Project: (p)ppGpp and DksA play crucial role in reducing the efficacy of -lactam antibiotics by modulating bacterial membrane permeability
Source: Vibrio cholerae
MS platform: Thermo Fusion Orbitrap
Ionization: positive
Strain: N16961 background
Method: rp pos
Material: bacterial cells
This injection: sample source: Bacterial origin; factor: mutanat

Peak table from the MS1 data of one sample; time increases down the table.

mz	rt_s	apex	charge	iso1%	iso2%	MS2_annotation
502.6651	263	4.2e4	2	34	-
538.1837	265	7.3e4	-	-	-
318.1660	265	5.9e4	-	-	-	C13H24N3O6+
166.0863	268	2.2e6	1	10	-	C9H12NO2+
120.0809	268	3.6e5	-	-	-	C8H10N+
348.1766	270	4.2e4	-	-	-
479.1873	272	1.8e5	-	-	-
501.1692	272	1.0e5	-	-	-
367.6408	275	8.2e4	2	35	-
808.3572	275	4.3e4	-	-	-
525.1829	279	5.6e4	1	24	-
219.1340	281	4.5e4	-	-	-	C9H19N2O4+
648.2725	284	1.4e5	1	27	-
537.0992	286	6.7e4	2	39	-
342.0868	286	6.7e4	-	-	-
125.0390	286	5.1e4	-	-	-
261.1445	288	2.4e5	1	11	-
155.0315	288	1.5e5	-	-	-
196.0968	290	1.1e5	-	-	-
354.0789	290	6.3e4	-	-	-
115.0391	290	4.8e4	-	-	-
255.0588	291	1.6e5	1	9	-	C8H12N2NaO6+
233.0768	291	5.9e4	1	12	-
302.1962	293	3.3e5	-	-	-
220.1180	295	1.6e5	-	-	-	pantothenic acid, C9H17NO5 [M+H]+
242.0999	295	9.0e4	-	-	-
229.1547	295	5.6e4	-	-	-
233.1496	298	5.3e4	-	-	-
243.1829	300	1.1e5	2	30	-
80.0496	306	5.3e4	-	-	-	C5H6N+
326.1098	307	2.7e6	1	13	-
348.0916	307	4.2e5	1	14	-
152.0567	307	1.1e5	-	-	-
364.0655	307	5.4e4	-	-	-
719.3095	311	7.3e5	-	-	-
311.0987	311	2.7e5	-	-	-	C12H15N4O6+
333.0806	311	1.1e5	-	-	-	C12H14N4NaO6+
231.1704	311	7.7e4	-	-	-	C11H23N2O3+
229.1547	314	1.4e5	-	-	-
730.2429	316	3.0e5	1	33	7
365.6252	316	2.2e5	2	30	-
163.9767	316	8.5e4	-	-	-
752.2251	316	5.8e4	1	22	-
376.6161	316	5.4e4	2	33	-
302.2075	318	5.1e4	-	-	-
205.0972	329	3.7e5	1	12	-	Tryptophan, C11H12N2O2 [M+H]+
188.0706	329	1.3e5	-	-	-
293.1910	329	5.1e4	2	38	-
231.1703	329	4.1e4	-	-	-
549.0782	332	2.0e5	2	38	-
728.2272	332	1.1e5	1	35	-
364.6173	332	4.7e4	-	-	-
261.1309	332	4.7e4	-	-	-
227.1754	332	4.3e4	-	-	-	C12H23N2O2+
298.0970	334	4.0e6	1	12	4	5'-methylthioadenosine, C11H15N5O3S [M+H]+
299.0943	334	5.4e4	-	-	-
136.0618	334	4.6e4	-	-	-
174.0220	341	3.9e4	-	-	-
125.0390	343	5.3e4	-	-	-
296.1354	343	4.4e4	-	-	-
396.5441	345	1.2e5	-	-	-
149.0026	347	1.1e5	-	-	-
316.2119	348	4.9e4	-	-	-	C16H30NO5+
231.1703	352	1.2e5	-	-	-	C11H23N2O3+
371.2168	352	5.4e4	3	50	-
403.1276	362	4.3e4	-	-	-
185.0808	364	3.9e4	1	13	-
346.1974	366	4.2e5	1	16	-
305.1571	366	4.7e4	-	-	-
137.1327	380	5.3e5	-	-	-
417.5494	386	2.0e5	-	-	-
418.0512	387	4.5e4	-	-	-
344.2280	394	5.8e4	-	-	-	C14H30O8 [M+NH4]+
327.2014	394	4.4e4	-	-	-
457.1120	396	3.2e5	-	-	-	flavin mononucleotide, C17H21N4O9P [M+H]+
349.1833	396	5.7e4	-	-	-
414.8971	405	1.2e5	3	47	-
245.1860	405	1.1e5	-	-	-	C12H25N2O3+
392.2181	410	6.3e4	1	30	-
219.1128	412	4.8e4	-	-	-
238.0994	419	5.6e4	-	-	-
371.2277	419	4.1e4	-	-	-
88.0758	423	3.8e4	-	-	-
139.1118	425	2.8e5	-	-	-	Isophorone, C9H14O [M+H]+
340.2596	428	2.2e5	1	18	-
377.1457	428	1.9e5	1	16	-	Riboflavin, C17H20N4O6 [M+H]+
399.1277	428	5.5e4	-	-	-
362.2415	430	1.6e5	1	20	-
318.1813	432	4.5e4	-	-	-
360.2130	433	1.5e5	1	15	-	C16H30N3O6+
437.2359	435	6.7e4	-	-	-
432.2805	435	6.5e4	-	-	-
446.2608	435	4.3e4	-	-	-
443.7661	437	4.0e4	2	49	-
379.2232	440	4.1e4	2	44	-
239.0890	448	4.8e4	-	-	-
87.0806	449	1.1e5	1	7	-	C5H11O+
132.9583	451	9.0e4	-	-	-
241.0683	455	2.3e5	-	-	-
236.1129	455	7.4e4	-	-	-
159.0652	455	7.0e4	-	-	-	C7H11O4+
231.1703	458	8.2e4	-	-	-	C11H23N2O3+
520.3329	460	6.4e4	-	-	-	C22H46O12 [M+NH4]+
525.2883	460	6.2e4	-	-	-
503.3064	460	4.6e4	-	-	-
564.3591	467	5.0e4	-	-	-
547.3327	467	4.6e4	-	-	-
197.0785	467	4.5e4	-	-	-
569.3139	467	4.3e4	-	-	-
453.3436	469	2.5e5	1	26	-	C24H45N4O4+
111.0806	469	9.8e4	1	9	-	C7H11O+
476.3292	469	6.1e4	-	-	-
199.0941	471	9.3e4	1	9	-
344.2544	472	4.0e4	-	-	-
175.0358	474	5.1e4	-	-	-	C6H11N2S2+
197.0178	474	4.6e4	-	-	-
611.1972	476	6.2e4	-	-	-
633.1792	476	4.6e4	-	-	-
221.1536	481	7.0e4	-	-	-	C14H21O2+
301.1687	481	4.5e4	-	-	-
487.2189	487	6.8e5	1	25	-	C24H31N4O7+
566.4278	488	1.8e5	1	35	-
588.4097	488	1.5e5	-	-	-
321.1309	488	1.1e5	-	-	-
218.2115	488	1.1e5	-	-	-
693.3675	488	6.8e4	3	103	-
167.1043	488	4.3e4	-	-	-
241.2037	492	7.0e4	-	-	-
142.1227	492	6.4e4	1	9	-	C8H16NO+
304.2483	494	9.9e4	1	21	-	C16H34NO4+
185.1149	495	8.3e5	1	8	-
163.1329	495	3.3e5	1	9	-
593.3659	495	8.8e4	1	28	-
107.0704	495	5.7e4	-	-	-
89.0598	495	3.9e4	-	-	-
221.1536	497	6.2e4	-	-	-	C14H21O2+
223.1304	499	1.3e5	1	11	-
211.0941	501	2.1e5	-	-	-
217.1434	501	4.3e4	-	-	-
171.1492	503	4.1e4	-	-	-	C9H19N2O+
134.9966	504	1.3e5	-	-	-
103.0755	504	8.5e4	1	8	-
265.0696	504	7.1e4	-	-	-
217.0471	506	1.1e5	-	-	-
306.2639	506	6.5e4	1	19	-
221.1536	506	6.2e4	-	-	-	C14H21O2+
163.0390	506	6.1e4	-	-	-
197.0784	508	5.6e4	-	-	-
132.9584	510	2.4e5	-	-	-
83.0857	510	5.1e4	1	9	-
163.0754	510	4.5e4	-	-	-
342.2639	511	2.6e5	1	18	-
164.9845	511	1.1e5	-	-	-
996.8348	513	8.8e4	-	-	-
116.9860	515	2.9e5	-	-	-
150.9689	515	1.0e5	-	-	-
118.9791	517	7.6e4	-	-	-
213.1098	522	6.1e6	1	10	1
191.1279	522	2.1e6	1	10	-	C9H19O4+
73.0286	522	4.4e5	-	-	-
208.1544	522	3.6e5	1	11	-	C9H22NO4+
135.0653	522	1.2e5	-	-	-
275.0802	522	1.1e5	-	-	-
291.0526	522	7.9e4	-	-	-
229.0837	522	7.6e4	-	-	-
259.1027	522	4.0e4	-	-	-
236.1857	522	3.8e4	-	-	-
211.1330	524	1.3e6	1	12	-	C12H19O3+
233.1150	524	8.5e5	1	12	-
423.2354	524	1.6e5	-	-	-
271.0941	526	1.3e5	1	15	-
249.1122	526	6.2e4	-	-	-
266.1388	526	4.1e4	-	-	-
257.1359	527	8.4e4	-	-	-
225.1097	527	4.7e4	-	-	-
237.1097	533	6.2e4	-	-	-
219.0991	533	3.9e4	-	-	-
117.0911	534	1.3e5	-	-	-
246.2428	534	1.0e5	-	-	-	C14H32NO2+
304.2483	534	8.0e4	-	-	-
211.1693	534	4.8e4	-	-	-
750.1886	536	6.5e4	-	-	-
193.1587	538	9.4e4	1	18	-
233.1512	538	9.2e4	-	-	-
227.1253	538	8.4e4	-	-	-
240.2015	540	1.1e5	-	-	-
298.2433	540	6.8e4	-	-	-
283.2244	542	2.1e5	1	17	-	C15H32NaO3+
309.2037	542	8.9e4	-	-	-
275.0890	542	4.4e4	-	-	-
239.1617	543	1.0e5	1	14	-
221.1536	543	6.2e4	-	-	-	C14H21O2+
239.1983	545	7.0e5	-	-	-
162.0761	547	2.9e5	-	-	-	C6H12NO4+
133.0347	547	1.4e5	-	-	-
351.2490	547	8.0e4	1	15	-
136.0734	547	5.6e4	-	-	-
245.0786	549	8.6e5	1	13	-
177.0546	549	2.4e5	-	-	-
193.1587	549	1.3e5	-	-	-
233.1512	549	1.1e5	1	14	-	C13H22NaO2+
149.0234	549	8.0e4	-	-	-
97.1013	549	5.5e4	-	-	-
297.2400	550	3.8e5	-	-	-	C16H34NaO3+
223.0965	550	2.4e5	-	-	-
134.0813	550	4.1e4	-	-	-
274.2014	552	6.1e5	1	15	-	C14H28NO4+
268.1544	552	3.1e5	-	-	-
273.1098	552	2.8e5	1	15	-
213.1461	552	1.1e5	-	-	-
191.1066	552	4.8e4	-	-	-
315.1340	552	4.3e4	-	-	-
213.0887	552	3.9e4	-	-	-
301.1047	554	8.4e4	-	-	-
228.1960	556	8.3e5	1	14	-	C13H26NO2+
282.2041	556	5.9e5	1	13	-
255.1594	556	5.5e5	1	14	-	C14H23O4+
277.1411	556	5.4e5	1	16	-	C14H22NaO4+
331.2228	556	3.1e5	-	-	-	C16H31N2O5+
272.1857	556	2.4e5	-	-	-	C14H26NO4+
250.1778	556	1.8e5	-	-	-
197.1536	556	4.0e4	-	-	-
158.1541	558	5.8e5	-	-	-	C9H20NO+
180.1359	558	1.6e5	-	-	-
193.1199	558	1.5e5	-	-	-
171.1380	558	1.1e5	-	-	-
247.1304	558	1.0e5	-	-	-
241.1410	558	3.9e4	-	-	-
409.1624	559	1.3e6	-	-	-
404.2070	559	1.1e6	-	-	-	C22H30NO6+
387.1803	559	6.6e5	-	-	-	C22H27O6+
195.1380	559	5.9e4	-	-	-
223.1330	559	4.6e4	-	-	-
135.0805	559	4.0e4	-	-	-
433.2417	559	3.8e4	-	-	-
101.0033	561	6.5e4	-	-	-
215.1254	561	6.0e4	-	-	-
235.1693	563	7.4e4	-	-	-	C15H23O2+
179.1067	563	6.0e4	-	-	-
223.1693	563	4.2e4	-	-	-
289.1411	563	3.9e4	-	-	-
482.3243	563	3.8e4	-	-	-
376.2597	566	6.7e7	1	22	2	C21H34N3O3+
398.2416	566	1.7e7	1	22	3
393.2863	566	1.3e7	1	23	3
773.4938	566	1.2e7	1	47	12
751.5116	566	5.3e6	1	46	11
768.5383	566	4.8e6	1	47	12
290.2690	566	1.0e6	-	-	-	C16H36NO3+
421.3173	566	7.6e5	-	-	-
395.2331	566	5.9e5	2	43	-
449.3487	566	5.5e5	-	-	-
476.1843	566	5.4e5	1	24	-
444.2344	566	3.3e5	-	-	-
455.3017	566	2.1e5	1	29	-
414.2155	566	2.1e5	-	-	-
230.2479	566	1.3e5	-	-	-
432.1791	566	1.1e5	1	21	-
216.6122	566	9.7e4	-	-	-
762.4968	566	8.0e4	-	-	-
207.6069	566	7.1e4	-	-	-
465.3073	566	5.6e4	-	-	-
913.5844	566	5.0e4	-	-	-
466.2292	566	4.7e4	-	-	-
824.6009	566	4.6e4	-	-	-
537.3283	568	3.9e5	1	27	-
483.2191	568	1.2e5	1	26	-
456.2000	568	1.2e5	-	-	-
463.3279	568	8.2e4	-	-	-
672.4924	568	8.1e4	1	43	-
509.3336	568	6.8e4	-	-	-
458.1975	568	3.9e4	-	-	-
219.1591	570	1.4e5	-	-	-	C11H23O4+
241.1410	572	4.0e5	-	-	-	C11H22NaO4+
311.1853	572	2.4e5	-	-	-
277.1799	572	1.9e5	-	-	-
333.1672	572	1.8e5	-	-	-
251.1279	572	1.6e5	-	-	-	C14H19O4+
273.1097	572	1.5e5	-	-	-	C14H18NaO4+
415.3169	572	4.1e4	-	-	-
317.1724	573	5.0e5	1	18	-
583.2551	573	4.3e5	1	34	6
288.2898	573	2.1e5	1	19	-
449.1489	573	1.7e5	-	-	-
471.1309	573	9.2e4	-	-	-
425.1571	573	5.3e4	-	-	-
432.2025	575	3.4e5	1	22	30
410.2205	575	2.8e5	-	-	-
295.1905	575	1.7e5	-	-	-
427.2472	575	1.7e5	-	-	-
605.2371	575	5.8e4	-	-	-
393.2972	575	4.8e4	-	-	-
304.3001	577	1.0e7	1	22	3	C21H38N [M]+
371.3156	577	5.6e4	1	27	-
267.1566	577	4.9e4	-	-	-
170.0965	577	4.8e4	-	-	-
244.2635	577	4.7e4	-	-	-
407.3018	577	4.6e4	-	-	-
249.1457	577	4.5e4	-	-	-
432.2383	580	1.1e6	1	27	-
437.1936	580	1.1e6	1	25	-
415.2116	580	6.6e5	-	-	-
249.1849	580	2.5e5	-	-	-	C16H25O2+
213.1097	580	1.2e5	1	11	-
290.2843	580	9.6e4	-	-	-	C20H36N+
149.0961	580	5.5e4	-	-	-
195.1016	582	1.0e5	-	-	-
255.1566	582	8.8e4	-	-	-
181.1587	582	8.4e4	-	-	-
203.1406	582	4.3e4	-	-	-
239.1618	584	3.1e5	1	12	-
315.1567	584	1.7e5	-	-	-
233.1538	584	9.1e4	-	-	-
273.1097	584	7.0e4	-	-	-
435.4422	584	4.8e4	1	32	-
369.3113	586	4.1e5	1	23	-	C21H41N2O3+
387.1932	586	2.0e5	-	-	-
293.1748	586	1.8e5	-	-	-	C17H25O4+
272.2584	586	1.6e5	-	-	-
409.1751	586	1.2e5	-	-	-
302.3054	586	9.2e4	-	-	-
237.1460	586	5.9e4	-	-	-
256.2999	588	1.1e5	-	-	-	C17H38N [M]+
228.1958	588	1.1e5	-	-	-	C13H26NO2+
296.2196	588	7.9e4	-	-	-
240.2015	588	7.7e4	-	-	-
286.2741	588	4.7e4	-	-	-
414.2364	589	8.7e5	-	-	-
392.2545	589	8.4e5	-	-	-	C21H34N3O4+
409.2810	589	2.8e5	-	-	-	C21H37N4O4+
179.1430	589	1.3e5	1	13	-	C12H19O+
316.3210	589	7.7e4	-	-	-
373.3789	589	7.3e4	1	27	-
343.2956	591	7.9e5	-	-	-	Lauramidopropyl betaine, C19H38N2O3 [M+H]+
341.0607	591	5.8e4	-	-	-
319.0787	591	5.1e4	-	-	-
221.1537	591	5.0e4	-	-	-
270.2792	591	3.9e4	-	-	-
243.1355	593	8.4e4	-	-	-
199.1693	595	5.4e5	1	12	-	C12H23O2+
221.1512	595	5.4e5	1	13	-
181.1587	595	1.6e5	-	-	-
261.1461	595	1.5e5	-	-	-
765.4654	595	8.1e4	-	-	-
185.1149	595	5.2e4	-	-	-
332.3314	597	6.7e6	1	25	3	C23H42N [M]+
203.1431	597	2.9e5	1	17	-	C14H19O+
225.1250	597	1.2e5	-	-	-	C14H18NaO+
251.1645	597	1.0e5	-	-	-	C15H23O3+
719.4862	597	6.2e4	1	40	-
287.2007	597	4.7e4	-	-	-
715.4523	597	4.1e4	-	-	-
296.2221	598	1.4e5	-	-	-
301.1774	598	1.4e5	-	-	-
215.1407	598	1.0e5	-	-	-
521.4565	598	6.4e4	1	33	-
325.2714	598	4.7e4	-	-	-
291.1957	598	3.9e4	-	-	-
677.4810	600	7.9e4	1	34	-
716.5510	600	5.6e4	1	45	-
299.1617	600	4.9e4	-	-	-
235.1693	602	5.1e5	1	17	-	C15H23O2+
277.1799	602	2.3e5	-	-	-	C17H25O3+
584.4733	602	1.7e5	1	31	-
369.2976	602	1.4e5	-	-	-
589.4287	602	1.4e5	1	32	-
628.4995	602	1.2e5	1	37	-	C32H70NO10+
633.4548	602	1.2e5	1	32	28
326.3782	602	9.9e4	-	-	-
672.5257	602	9.5e4	1	35	-
567.4469	602	6.1e4	-	-	-
347.3157	602	5.4e4	-	-	-
745.4888	602	5.0e4	-	-	-
611.4730	602	4.5e4	-	-	-
364.3421	602	4.5e4	-	-	-
463.4734	602	4.2e4	1	32	-
743.4833	604	4.8e5	-	-	-	C38H73O10P [M+Na]+
721.5014	604	3.3e5	-	-	-	C38H73O10P [M+H]+
193.1587	604	3.1e5	1	13	-	C13H21O+
457.3500	604	3.0e5	1	28	-
501.3762	604	2.5e5	1	28	-
413.3238	604	2.4e5	1	22	-
540.4470	604	1.8e5	1	30	-
545.4025	604	1.8e5	1	31	-
496.4208	604	1.8e5	1	31	-
452.3946	604	1.3e5	1	25	-	C24H54NO6+
479.3943	604	1.1e5	-	-	-
435.3681	604	1.0e5	-	-	-
391.3419	604	1.0e5	1	22	-
408.3685	604	8.8e4	1	28	-
523.4206	604	8.7e4	1	28	-
741.4678	604	8.3e4	-	-	-
769.4992	604	7.9e4	1	42	-
747.5171	604	5.9e4	1	49	-
267.1566	604	4.4e4	-	-	-
759.4476	604	3.8e4	1	46	-
249.1850	605	1.1e5	-	-	-	C16H25O2+
575.5034	605	1.0e5	1	39	-
424.2460	605	5.2e4	-	-	-
219.1744	605	4.4e4	-	-	-
